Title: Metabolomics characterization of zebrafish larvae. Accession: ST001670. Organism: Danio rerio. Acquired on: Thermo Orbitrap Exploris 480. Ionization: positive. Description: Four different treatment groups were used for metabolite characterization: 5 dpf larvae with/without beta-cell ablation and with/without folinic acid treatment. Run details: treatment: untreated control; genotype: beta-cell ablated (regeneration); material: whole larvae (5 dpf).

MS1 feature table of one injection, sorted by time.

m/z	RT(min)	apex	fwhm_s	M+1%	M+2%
247.094	3.29	8.4e4	44	-	-
778.570	3.29	8.0e4	41	47	-
213.153	3.30	1.3e5	25	-	-
446.375	3.30	9.2e4	12	33	-
112.051	3.30	8.8e4	43	-	-
195.132	3.30	7.3e4	23	-	-
233.079	3.31	1.5e5	21	-	-
197.127	3.31	1.1e5	24	-	-
89.071	3.31	9.7e4	23	-	-
218.108	3.31	8.6e4	26	-	-
414.358	3.33	2.3e5	20	-	-
455.392	3.33	9.1e4	14	-	-
791.627	3.33	8.7e4	92	-	-
261.131	3.34	3.3e5	30	-	-
830.557	3.34	1.7e5	12	51	-
538.468	3.34	1.2e5	18	-	-
305.157	3.34	1.2e5	22	-	-
277.105	3.34	8.8e4	21	-	-
761.589	3.34	7.3e4	51	-	-
108.056	3.36	6.4e5	44	-	-
804.539	3.36	1.6e5	14	47	-
458.807	3.36	1.4e5	13	62	-
866.579	3.36	1.2e5	28	-	-
582.494	3.36	8.0e4	20	38	-
638.440	3.36	7.4e4	14	-	-
137.047	3.36	7.3e4	23	-	-
762.491	3.37	1.4e5	10	47	-
226.165	3.38	2.2e5	25	-	-
129.066	3.38	1.2e5	23	-	-
471.416	3.38	7.3e4	10	-	-
177.112	3.39	1.6e5	27	-	-
856.547	3.40	1.5e5	14	53	-
794.595	3.40	1.4e5	23	70	-
284.179	3.40	7.8e4	36	-	-
898.596	3.41	4.5e5	14	58	-
776.507	3.41	2.8e5	13	44	-
494.442	3.41	2.1e5	18	-	-
87.625	3.41	1.0e5	4	-	-
182.139	3.41	8.6e4	14	-	-
791.563	3.42	4.9e5	22	31	-
